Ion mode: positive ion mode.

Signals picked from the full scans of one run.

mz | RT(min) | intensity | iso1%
622.721 | 3.53 | 2.8e4 | 19
623.324 | 3.53 | 2.7e4 | -
778.401 | 3.53 | 2.5e4 | 50
778.652 | 3.53 | 2.3e4 | -
778.150 | 3.53 | 1.4e4 | 52
623.526 | 3.53 | 1.3e4 | -
697.375 | 3.53 | 7.4e3 | 95
630.511 | 3.53 | 7.2e3 | -
630.712 | 3.53 | 5.8e3 | -
787.883 | 3.53 | 5.5e3 | -
623.130 | 3.54 | 4.0e4 | -
936.536 | 3.54 | 6.5e3 | 50
487.750 | 3.54 | 5.5e3 | -
697.539 | 3.54 | 7.7e3 | 72
193.130 | 3.54 | 7.0e3 | -
712.048 | 3.55 | 3.2e4 | 121
551.788 | 3.55 | 1.4e4 | 58
588.903 | 3.55 | 5.6e3 | -
847.711 | 3.55 | 1.0e4 | 52
711.183 | 3.55 | 9.9e3 | -
788.609 | 3.55 | 8.4e3 | -
657.344 | 3.55 | 8.3e3 | -
657.180 | 3.55 | 7.0e3 | 79
888.478 | 3.55 | 6.8e3 | 69
711.381 | 3.55 | 6.6e3 | -
678.573 | 3.56 | 2.3e4 | -
678.774 | 3.56 | 2.3e4 | -
848.213 | 3.56 | 1.9e4 | -
678.976 | 3.56 | 1.4e4 | -
678.370 | 3.56 | 1.4e4 | 30
848.462 | 3.56 | 1.2e4 | -
788.404 | 3.56 | 9.0e3 | -
788.811 | 3.56 | 7.1e3 | -
689.880 | 3.56 | 6.9e3 | 61
686.161 | 3.56 | 6.7e3 | -
686.361 | 3.56 | 6.6e3 | -
689.628 | 3.56 | 5.2e3 | 93
730.887 | 3.56 | 5.0e3 | -
710.786 | 3.56 | 5.0e3 | 40
780.065 | 3.57 | 4.0e4 | 7
594.541 | 3.57 | 2.1e4 | -
594.290 | 3.57 | 1.5e4 | 89
792.055 | 3.57 | 1.0e4 | 130
239.966 | 3.57 | 8.5e3 | -
787.065 | 3.57 | 8.2e3 | 76
792.049 | 3.57 | 9.5e3 | 142
177.953 | 3.58 | 6.2e3 | -
599.072 | 3.58 | 5.7e3 | -
165.046 | 3.58 | 7.6e3 | -
760.913 | 3.60 | 1.8e4 | -
476.907 | 3.60 | 1.3e4 | 79
761.163 | 3.60 | 1.0e4 | -
716.718 | 3.60 | 8.6e3 | -
616.320 | 3.60 | 5.1e3 | -
695.883 | 3.60 | 2.0e4 | 72
760.407 | 3.60 | 1.2e4 | 42
716.220 | 3.60 | 1.1e4 | 109
714.854 | 3.60 | 1.0e4 | 31
706.871 | 3.60 | 9.3e3 | 80
939.983 | 3.60 | 8.6e3 | 110
613.345 | 3.60 | 7.4e3 | -
859.456 | 3.60 | 6.5e3 | -
716.052 | 3.60 | 5.4e3 | 52
614.333 | 3.61 | 7.1e3 | -
236.168 | 3.61 | 5.9e3 | -
126.991 | 3.61 | 5.2e3 | -
149.059 | 3.62 | 1.6e4 | 11
272.936 | 3.62 | 8.8e3 | -
295.048 | 3.62 | 5.1e3 | -
525.254 | 3.62 | 9.4e3 | -
655.810 | 3.62 | 8.9e3 | 114
524.850 | 3.62 | 7.4e3 | -
199.131 | 3.62 | 7.0e3 | -
861.428 | 3.63 | 2.1e4 | 161
656.063 | 3.63 | 1.4e4 | 45
525.049 | 3.63 | 9.5e3 | -
312.151 | 3.63 | 5.6e3 | -
874.406 | 3.63 | 5.4e3 | -
745.889 | 3.64 | 1.5e4 | 58
596.917 | 3.64 | 1.2e4 | -
371.265 | 3.64 | 1.0e4 | 46
597.113 | 3.64 | 9.4e3 | -
981.192 | 3.64 | 9.3e3 | 165
597.314 | 3.64 | 7.6e3 | -
635.345 | 3.64 | 7.6e3 | 33
596.709 | 3.64 | 7.0e3 | -
742.146 | 3.64 | 5.1e3 | -
766.094 | 3.64 | 1.3e4 | 117
703.573 | 3.64 | 1.3e4 | 43
786.421 | 3.64 | 9.9e3 | 119
794.425 | 3.64 | 8.9e3 | 53
745.631 | 3.64 | 7.8e3 | 138
236.999 | 3.64 | 6.6e3 | -
756.405 | 3.64 | 5.3e3 | -
631.545 | 3.64 | 5.3e3 | -
756.158 | 3.64 | 5.2e3 | -
638.941 | 3.65 | 1.6e4 | -
798.417 | 3.65 | 1.5e4 | 56
639.137 | 3.65 | 1.3e4 | -
638.740 | 3.65 | 9.3e3 | -
798.164 | 3.65 | 8.7e3 | 138
639.342 | 3.65 | 8.2e3 | -
631.344 | 3.65 | 5.6e3 | -
794.674 | 3.65 | 6.7e3 | -
255.945 | 3.66 | 1.3e4 | -
758.416 | 3.66 | 5.8e3 | 115
791.102 | 3.67 | 5.0e3 | -
737.237 | 3.68 | 1.8e4 | 92
885.075 | 3.68 | 1.1e4 | -
711.394 | 3.68 | 9.8e3 | 80
884.275 | 3.68 | 6.3e3 | -
737.400 | 3.68 | 2.5e4 | -
884.681 | 3.68 | 2.1e4 | -
884.879 | 3.68 | 1.9e4 | -
884.480 | 3.68 | 1.6e4 | -
737.736 | 3.68 | 1.4e4 | -
885.083 | 3.68 | 1.1e4 | -
272.933 | 3.68 | 1.0e4 | -
885.279 | 3.68 | 7.0e3 | -
749.686 | 3.68 | 6.8e3 | 72
743.728 | 3.68 | 5.7e3 | 91
147.035 | 3.68 | 5.4e3 | -
743.562 | 3.68 | 5.0e3 | 112
736.703 | 3.69 | 9.1e3 | -
562.522 | 3.69 | 7.1e3 | -
562.267 | 3.69 | 5.6e3 | 77
562.516 | 3.69 | 5.7e3 | -
126.996 | 3.71 | 5.1e3 | -
814.633 | 3.72 | 6.3e3 | -
818.783 | 3.72 | 2.3e4 | 138
653.088 | 3.72 | 2.2e4 | 41
643.603 | 3.72 | 1.6e4 | -
652.835 | 3.72 | 1.3e4 | 122
643.353 | 3.72 | 1.1e4 | 24
522.678 | 3.72 | 8.6e3 | -
814.843 | 3.72 | 7.9e3 | -
815.045 | 3.72 | 7.6e3 | -
649.094 | 3.72 | 7.0e3 | -
624.080 | 3.72 | 7.0e3 | 38
870.111 | 3.72 | 6.8e3 | 148
814.646 | 3.72 | 6.8e3 | -
522.473 | 3.72 | 6.3e3 | -
522.872 | 3.72 | 6.3e3 | -
644.104 | 3.72 | 6.0e3 | -
649.344 | 3.72 | 5.8e3 | -
623.824 | 3.72 | 5.6e3 | 107
864.788 | 3.72 | 5.6e3 | 134
239.966 | 3.74 | 8.9e3 | -
337.226 | 3.74 | 5.0e3 | -
218.151 | 3.75 | 5.8e3 | -
177.949 | 3.75 | 5.5e3 | -
326.086 | 3.75 | 6.5e3 | -
837.453 | 3.76 | 1.9e4 | -
837.256 | 3.76 | 1.6e4 | -
837.655 | 3.76 | 1.5e4 | -
837.858 | 3.76 | 9.8e3 | -
837.054 | 3.76 | 8.3e3 | 73
773.165 | 3.77 | 2.3e4 | 51
773.416 | 3.77 | 2.1e4 | -
946.703 | 3.77 | 7.2e3 | -
789.089 | 3.77 | 6.6e3 | -
832.456 | 3.77 | 6.1e3 | 65
946.507 | 3.77 | 6.0e3 | -
762.247 | 3.77 | 3.7e4 | -
914.493 | 3.77 | 3.3e4 | -
768.076 | 3.77 | 1.4e4 | 99
772.914 | 3.77 | 1.2e4 | 53
921.683 | 3.77 | 1.0e4 | -
788.926 | 3.77 | 7.7e3 | -
922.085 | 3.77 | 6.6e3 | -
765.576 | 3.77 | 6.1e3 | 70
658.634 | 3.77 | 6.0e3 | -
765.412 | 3.77 | 5.9e3 | 103
853.454 | 3.77 | 5.4e3 | -
658.783 | 3.77 | 5.3e3 | -
761.581 | 3.78 | 2.3e4 | 47
914.699 | 3.78 | 1.9e4 | -
913.699 | 3.78 | 1.6e4 | -
768.235 | 3.78 | 1.3e4 | 85
921.485 | 3.78 | 8.3e3 | -
929.159 | 3.78 | 9.5e3 | 174
697.377 | 3.78 | 6.5e3 | 69
706.608 | 3.78 | 6.0e3 | -
697.625 | 3.78 | 5.6e3 | -
706.861 | 3.79 | 8.2e3 | -
232.927 | 3.79 | 7.3e3 | -
385.146 | 3.79 | 1.5e4 | 17
236.999 | 3.79 | 6.5e3 | -
126.991 | 3.80 | 5.6e3 | -
204.175 | 3.81 | 5.4e3 | -
255.945 | 3.82 | 1.3e4 | -
851.837 | 3.82 | 5.9e3 | -
844.052 | 3.82 | 1.7e4 | 17
844.650 | 3.82 | 9.2e3 | -
843.854 | 3.82 | 6.8e3 | 73
199.188 | 3.82 | 5.8e3 | -
705.576 | 3.82 | 5.2e3 | -
872.225 | 3.83 | 2.0e4 | -
871.976 | 3.83 | 2.0e4 | 70
844.252 | 3.83 | 1.9e4 | -
844.455 | 3.83 | 1.7e4 | -
697.785 | 3.83 | 5.6e3 | -
852.037 | 3.83 | 5.0e3 | -
886.814 | 3.84 | 7.9e3 | -
886.803 | 3.84 | 8.2e3 | -
887.142 | 3.84 | 6.2e3 | -
742.406 | 3.85 | 1.0e4 | 132
742.655 | 3.85 | 1.5e4 | 61
272.936 | 3.85 | 9.2e3 | -
594.329 | 3.85 | 8.0e3 | -
594.530 | 3.85 | 6.9e3 | -
819.450 | 3.85 | 5.1e3 | 60
866.867 | 3.86 | 3.0e4 | -
867.072 | 3.86 | 2.4e4 | -
778.423 | 3.86 | 1.6e4 | -
778.177 | 3.86 | 1.3e4 | 68
622.945 | 3.86 | 1.3e4 | -
866.469 | 3.86 | 1.1e4 | 82
361.200 | 3.86 | 1.0e4 | 22
777.929 | 3.86 | 1.0e4 | -
622.548 | 3.86 | 8.9e3 | -
623.139 | 3.86 | 8.7e3 | -
218.148 | 3.86 | 5.9e3 | -
622.741 | 3.86 | 1.5e4 | -
867.267 | 3.86 | 1.5e4 | -
239.969 | 3.86 | 8.2e3 | -
874.463 | 3.86 | 6.9e3 | -
648.847 | 3.86 | 6.5e3 | 62
649.012 | 3.86 | 5.7e3 | -
758.567 | 3.87 | 1.3e4 | 47
906.485 | 3.87 | 7.8e3 | 142
648.682 | 3.87 | 6.2e3 | 89
761.592 | 3.88 | 8.0e3 | -
805.424 | 3.89 | 5.9e3 | 143
852.792 | 3.89 | 8.7e3 | 128
805.436 | 3.89 | 6.3e3 | 69
688.876 | 3.89 | 5.0e3 | 67
649.588 | 3.90 | 5.9e3 | 44
398.763 | 3.90 | 5.6e3 | -
126.991 | 3.90 | 5.4e3 | -
663.613 | 3.91 | 8.9e3 | -
663.358 | 3.91 | 6.2e3 | 106
784.581 | 3.91 | 5.7e3 | -
699.130 | 3.91 | 5.3e3 | 55
126.991 | 3.92 | 5.4e3 | -
699.380 | 3.92 | 5.3e3 | -
782.564 | 3.93 | 8.3e3 | -
679.861 | 3.93 | 7.0e3 | 62
816.021 | 3.93 | 5.3e3 | -
908.743 | 3.94 | 8.8e3 | 78
679.690 | 3.94 | 6.0e3 | 91
399.770 | 3.96 | 7.3e3 | -
272.936 | 3.96 | 9.2e3 | -
760.583 | 3.97 | 2.0e4 | 41
786.598 | 3.97 | 7.7e3 | 56
237.002 | 3.97 | 6.5e3 | -
317.131 | 4.00 | 9.9e3 | 22
239.966 | 4.00 | 9.1e3 | -
177.949 | 4.00 | 5.5e3 | -
714.706 | 4.00 | 5.9e3 | -
198.939 | 4.01 | 2.0e4 | -
316.053 | 4.01 | 1.6e4 | -
318.877 | 4.01 | 1.4e4 | -
188.919 | 4.01 | 1.4e4 | -
272.933 | 4.03 | 9.1e3 | -
729.059 | 4.03 | 5.4e3 | -
742.038 | 4.03 | 5.0e3 | -
708.199 | 4.03 | 9.5e3 | -
707.996 | 4.03 | 8.7e3 | -
708.404 | 4.03 | 6.2e3 | -
884.740 | 4.03 | 5.6e3 | 71
237.002 | 4.04 | 6.2e3 | -
884.984 | 4.04 | 6.2e3 | -
810.598 | 4.06 | 6.6e3 | -
236.999 | 4.06 | 6.0e3 | -
786.590 | 4.08 | 6.4e3 | -
218.148 | 4.12 | 5.7e3 | -
296.116 | 4.13 | 9.5e3 | -
299.110 | 4.13 | 8.7e3 | -
833.720 | 4.13 | 5.7e3 | -
272.933 | 4.15 | 8.5e3 | -
375.235 | 4.17 | 7.7e3 | -
213.145 | 4.19 | 8.7e3 | -
255.942 | 4.20 | 1.2e4 | -
861.991 | 4.20 | 6.3e3 | -
236.999 | 4.20 | 6.2e3 | -
255.945 | 4.20 | 1.1e4 | -
357.136 | 4.20 | 5.6e3 | -
272.933 | 4.21 | 8.3e3 | -
471.183 | 4.21 | 1.9e4 | 19
126.992 | 4.21 | 5.3e3 | -
844.431 | 4.22 | 6.2e3 | -
226.178 | 4.22 | 5.0e3 | -
261.107 | 4.23 | 8.4e3 | -
844.634 | 4.23 | 5.0e3 | -
177.952 | 4.24 | 5.9e3 | -
236.999 | 4.25 | 5.9e3 | -
272.936 | 4.26 | 8.1e3 | -
247.244 | 4.27 | 1.7e4 | -
472.137 | 4.27 | 6.0e3 | -
439.164 | 4.27 | 5.8e3 | -
255.942 | 4.28 | 1.1e4 | -
470.135 | 4.28 | 6.5e3 | -
292.073 | 4.28 | 5.2e3 | -
202.218 | 4.28 | 1.4e4 | 14
165.046 | 4.28 | 7.1e3 | -
290.075 | 4.29 | 1.0e4 | -
353.227 | 4.31 | 6.4e3 | -
369.195 | 4.31 | 5.1e3 | -
232.927 | 4.34 | 7.6e3 | -
262.236 | 4.34 | 1.4e4 | -
126.994 | 4.34 | 5.3e3 | -
199.183 | 4.35 | 2.3e4 | 10
255.945 | 4.36 | 1.2e4 | -
237.002 | 4.37 | 6.4e3 | -
412.280 | 4.38 | 5.8e3 | -
245.135 | 4.39 | 5.1e3 | -
246.151 | 4.40 | 7.3e3 | -
216.098 | 4.41 | 6.1e3 | -
255.942 | 4.42 | 1.2e4 | -
272.933 | 4.42 | 8.9e3 | -
181.085 | 4.42 | 5.7e3 | -
257.131 | 4.45 | 5.1e3 | -
218.151 | 4.46 | 6.6e3 | -
126.994 | 4.49 | 5.4e3 | -
362.887 | 4.51 | 3.2e4 | -
188.918 | 4.51 | 1.5e4 | -
318.876 | 4.51 | 1.5e4 | -
101.950 | 4.51 | 1.3e4 | -
231.907 | 4.51 | 1.1e4 | -
100.111 | 4.51 | 8.6e3 | -
280.093 | 4.51 | 7.1e3 | -
255.945 | 4.52 | 1.3e4 | -
272.936 | 4.52 | 9.4e3 | -
255.941 | 4.55 | 1.2e4 | -
208.943 | 4.57 | 7.5e3 | -
255.942 | 4.59 | 1.2e4 | -
287.170 | 4.60 | 7.7e3 | 18
184.002 | 4.62 | 1.5e4 | -
367.137 | 4.62 | 7.2e3 | -
126.990 | 4.62 | 6.0e3 | -
272.933 | 4.63 | 9.9e3 | -
250.177 | 4.64 | 1.6e4 | -
239.966 | 4.65 | 9.9e3 | -
301.073 | 4.66 | 5.7e3 | -
255.942 | 4.67 | 1.3e4 | -
271.184 | 4.70 | 1.2e4 | 17
215.093 | 4.70 | 6.0e3 | -
247.176 | 4.72 | 5.6e3 | -
292.150 | 4.73 | 2.1e4 | 15
147.034 | 4.73 | 5.4e3 | -
292.153 | 4.73 | 2.1e4 | 16
583.256 | 4.73 | 1.4e4 | -
255.942 | 4.74 | 1.1e4 | -
177.951 | 4.75 | 5.5e3 | -
156.041 | 4.76 | 1.1e4 | -
272.933 | 4.76 | 9.5e3 | -
165.046 | 4.77 | 6.9e3 | 23
218.148 | 4.77 | 5.8e3 | -
359.288 | 4.77 | 5.4e3 | 25
218.151 | 4.79 | 6.3e3 | -
369.108 | 4.80 | 7.2e3 | -
255.945 | 4.81 | 1.3e4 | -
255.942 | 4.81 | 1.3e4 | -
353.155 | 4.83 | 5.2e3 | -
126.992 | 4.84 | 6.2e3 | -
309.129 | 4.86 | 1.3e4 | 16
365.275 | 4.86 | 6.1e3 | 21
82.014 | 4.86 | 7.4e3 | -
215.089 | 4.87 | 5.2e3 | -
274.442 | 4.89 | 2.4e4 | -
272.933 | 4.89 | 9.4e3 | -
130.967 | 4.90 | 3.3e4 | 4
299.183 | 4.90 | 3.4e4 | 13
414.300 | 4.90 | 2.2e4 | 26
123.040 | 4.92 | 1.5e4 | -
288.287 | 4.93 | 5.6e3 | 23
126.990 | 4.94 | 6.5e3 | -
218.151 | 4.95 | 6.3e3 | -
616.172 | 4.96 | 6.6e3 | 42
344.218 | 4.96 | 5.4e3 | -
616.178 | 4.97 | 6.7e3 | 41
288.287 | 4.97 | 8.7e3 | -
385.303 | 4.98 | 6.3e3 | -
583.253 | 4.98 | 6.1e3 | 33
245.077 | 4.98 | 7.6e3 | -
134.117 | 5.01 | 6.4e3 | -
151.035 | 5.01 | 6.3e3 | -
88.951 | 5.01 | 2.7e4 | -
188.919 | 5.01 | 1.6e4 | -
318.874 | 5.01 | 1.2e4 | -
319.188 | 5.01 | 5.0e3 | -
158.961 | 5.02 | 1.2e4 | -
488.265 | 5.02 | 1.0e4 | -
432.311 | 5.02 | 8.6e3 | -
472.300 | 5.02 | 7.8e3 | -
126.102 | 5.02 | 5.5e3 | -
244.638 | 5.02 | 6.8e3 | -
255.942 | 5.07 | 1.3e4 | -
288.291 | 5.08 | 3.3e4 | 17
